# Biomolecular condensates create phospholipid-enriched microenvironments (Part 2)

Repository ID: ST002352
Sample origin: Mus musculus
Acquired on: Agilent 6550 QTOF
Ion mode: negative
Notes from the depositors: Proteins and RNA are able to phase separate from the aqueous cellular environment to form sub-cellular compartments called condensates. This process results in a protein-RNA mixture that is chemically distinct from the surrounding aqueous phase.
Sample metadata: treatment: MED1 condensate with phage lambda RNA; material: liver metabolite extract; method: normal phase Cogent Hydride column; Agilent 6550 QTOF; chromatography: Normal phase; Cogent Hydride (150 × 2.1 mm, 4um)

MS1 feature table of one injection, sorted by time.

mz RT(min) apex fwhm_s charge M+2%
186.952 0.11 1.1e4 4 - -
1094.927 0.19 2.7e3 9 - -
824.982 0.26 2.5e3 20 - -
196.962 0.28 1.1e4 30 - -
227.981 0.28 7.1e3 30 - -
788.942 0.29 1.8e3 8 - -
1026.958 0.34 2.5e3 11 - -
888.936 0.36 2.2e3 17 - -
1038.924 0.39 2.5e3 27 - -
233.028 0.41 2.8e3 7 - -
988.928 0.46 2.2e3 8 - -
788.942 0.51 2.3e3 11 - -
838.937 0.51 2.0e3 9 - -
1188.915 0.51 1.8e3 9 - -
139.003 0.59 3.3e4 15 - -
102.020 0.61 4.3e4 12 - -
121.030 0.61 4.1e4 15 - -
160.025 0.61 4.0e4 9 - -
266.030 0.61 3.9e4 11 - -
190.015 0.61 3.9e4 12 - -
174.041 0.62 4.1e4 15 - -
132.031 0.62 3.4e4 15 - -
537.636 0.62 3.0e4 12 - -
286.999 0.62 2.9e4 15 - -
698.010 0.62 2.6e4 14 - -
448.999 0.64 3.1e4 12 - -
257.036 0.64 2.6e4 14 - -
330.002 0.64 2.4e4 15 - -
374.010 0.64 2.1e4 14 - -
393.012 0.66 3.3e4 15 - -
353.001 0.66 2.9e4 14 - -
352.006 0.66 2.7e4 12 - -
196.905 0.66 2.3e4 12 - -
454.007 0.66 2.2e4 10 - -
326.991 0.67 4.3e4 18 - -
359.000 0.67 3.7e4 16 - -
331.037 0.67 3.7e4 9 - -
259.001 0.67 3.5e4 18 - -
285.003 0.67 2.9e4 12 - -
433.011 0.67 2.9e4 13 - -
335.002 0.67 2.8e4 12 - -
146.988 0.67 2.7e4 15 - -
348.004 0.67 2.2e4 10 - -
34.968 0.69 4.2e4 16 - -
142.995 0.69 2.9e4 16 - -
270.003 0.69 2.0e4 9 - -
387.007 0.69 1.8e4 8 - -
218.990 0.70 4.2e4 19 - -
242.988 0.70 4.0e4 16 - -
187.073 0.70 3.9e4 13 - -
176.999 0.70 3.5e4 18 - -
118.928 0.70 3.3e4 15 - -
507.514 0.70 2.5e4 11 - -
339.010 0.70 2.4e4 15 - -
213.150 0.70 2.4e4 9 - -
549.560 0.70 2.4e4 10 - -
487.017 0.70 2.2e4 9 - -
439.008 0.70 2.2e4 8 - -
289.001 0.70 2.1e4 10 - -
160.937 0.70 2.1e4 10 - -
467.009 0.70 2.1e4 10 - -
126.905 0.70 2.1e4 10 - -
515.014 0.70 2.0e4 7 - -
275.000 0.70 1.9e4 9 - -
227.165 0.70 1.9e4 7 - -
605.623 0.70 1.8e4 8 - -
556.918 0.70 1.6e4 6 - -
504.015 0.70 1.4e4 7 - -
311.295 0.72 3.6e4 11 - -
92.996 0.72 3.4e4 21 - -
238.980 0.72 3.0e4 11 - -
129.056 0.72 2.8e4 11 - -
493.499 0.72 2.7e4 11 - -
268.995 0.72 2.6e4 11 - -
459.001 0.72 2.6e4 9 - -
204.991 0.72 2.6e4 12 - -
131.035 0.72 2.5e4 10 - -
238.996 0.72 2.4e4 10 - -
297.244 0.72 2.3e4 9 - -
254.998 0.72 2.3e4 10 - -
385.004 0.72 2.2e4 11 - -
302.009 0.72 2.1e4 10 - -
435.008 0.72 2.1e4 10 - -
206.998 0.72 2.0e4 9 - -
101.061 0.72 2.0e4 9 - -
264.999 0.72 1.9e4 7 - -
296.888 0.72 1.9e4 8 - -
551.017 0.72 1.9e4 7 - -
185.118 0.72 1.9e4 9 - -
383.008 0.72 1.8e4 9 - -
281.249 0.72 1.8e4 7 - -
159.940 0.72 1.8e4 8 - -
535.013 0.72 1.7e4 7 - -
139.999 0.72 1.6e4 7 - -
280.008 0.72 1.5e4 6 - -
294.983 0.74 4.3e4 19 - -
226.996 0.74 4.1e4 18 - -
170.991 0.74 4.0e4 20 - -
208.935 0.74 3.9e4 10 - -
367.002 0.74 3.7e4 15 - -
89.025 0.74 3.4e4 13 - -
270.990 0.74 3.3e4 16 - -
381.374 0.74 3.2e4 11 - -
339.327 0.74 3.2e4 10 - -
395.389 0.74 3.0e4 11 - -
409.405 0.74 2.9e4 11 - -
215.068 0.74 2.9e4 12 - -
247.093 0.74 2.8e4 11 - -
280.990 0.74 2.7e4 4 - -
236.921 0.74 2.5e4 11 - -
157.088 0.74 2.3e4 8 - -
535.544 0.74 2.2e4 9 - -
190.998 0.74 2.2e4 10 - -
199.134 0.74 2.2e4 8 - -
357.006 0.74 2.2e4 15 - -
255.197 0.74 2.1e4 7 - -
523.011 0.74 2.0e4 10 - -
485.010 0.74 1.9e4 9 - -
350.914 0.74 1.8e4 7 - -
320.006 0.74 1.8e4 7 - -
251.000 0.74 1.8e4 4 - -
361.007 0.74 1.8e4 8 - -
103.004 0.74 1.8e4 7 - -
196.985 0.74 1.6e4 4 - -
260.919 0.74 1.6e4 7 - -
625.022 0.74 1.5e4 6 - -
180.990 0.76 4.3e4 18 - -
218.078 0.76 4.1e4 12 - -
309.000 0.76 4.1e4 19 - -
379.252 0.76 3.8e4 13 - -
373.009 0.76 3.2e4 13 - -
391.093 0.76 3.1e4 13 - -
508.048 0.76 3.0e4 10 - -
276.932 0.76 2.9e4 10 - -
171.103 0.76 2.8e4 11 - -
490.802 0.76 2.7e4 9 - -
465.467 0.76 2.7e4 11 - -
479.484 0.76 2.6e4 10 - -
423.420 0.76 2.5e4 11 - -
36.965 0.76 2.5e4 10 - -
451.451 0.76 2.4e4 10 - -
143.071 0.76 2.4e4 6 - -
307.001 0.76 2.4e4 11 - -
132.954 0.76 2.2e4 10 - -
301.005 0.76 2.1e4 8 - -
451.010 0.76 1.9e4 8 - -
187.097 0.76 1.9e4 9 - -
531.016 0.76 1.9e4 8 - -
269.212 0.76 1.9e4 7 - -
591.607 0.76 1.9e4 7 - -
115.040 0.76 1.9e4 8 - -
201.113 0.76 1.8e4 6 - -
567.015 0.76 1.8e4 6 - -
555.015 0.76 1.8e4 8 - -
41.998 0.76 1.7e4 6 - -
243.160 0.76 1.6e4 6 - -
559.014 0.76 1.6e4 5 - -
218.006 0.76 1.6e4 7 - -
674.035 0.76 1.6e4 7 - -
593.022 0.76 1.6e4 6 - -
405.268 0.76 1.5e4 6 - -
585.017 0.76 1.5e4 6 - -
609.021 0.76 1.5e4 5 - -
627.022 0.76 1.5e4 5 - -
282.039 0.76 1.5e4 6 - -
129.092 0.77 4.3e4 14 - -
396.865 0.77 3.8e4 10 - -
257.925 0.77 3.4e4 11 - -
463.187 0.77 2.9e4 11 - -
115.076 0.77 2.8e4 12 - -
437.436 0.77 2.8e4 11 - -
127.002 0.77 2.8e4 15 - -
367.358 0.77 2.6e4 11 - -
259.921 0.77 2.5e4 8 - -
369.060 0.77 2.5e4 10 - -
455.010 0.77 2.4e4 11 - -
473.013 0.77 2.4e4 12 - -
491.007 0.77 2.3e4 11 - -
517.015 0.77 2.3e4 10 - -
188.000 0.77 2.2e4 11 - -
419.012 0.77 2.1e4 9 - -
343.053 0.77 2.0e4 9 - -
427.000 0.77 2.0e4 9 - -
319.003 0.77 2.0e4 8 - -
262.998 0.77 1.9e4 8 - -
495.015 0.77 1.9e4 7 - -
477.011 0.77 1.9e4 6 - -
537.016 0.77 1.9e4 8 - -
513.015 0.77 1.9e4 9 - -
481.013 0.77 1.9e4 10 - -
281.997 0.77 1.8e4 9 - -
569.017 0.77 1.8e4 8 - -
509.009 0.77 1.8e4 7 - -
469.009 0.77 1.8e4 9 - -
445.011 0.77 1.8e4 6 - -
519.016 0.77 1.8e4 7 - -
463.012 0.77 1.8e4 7 - -
461.014 0.77 1.7e4 7 - -
210.932 0.77 1.7e4 5 - -
623.018 0.77 1.6e4 5 - -
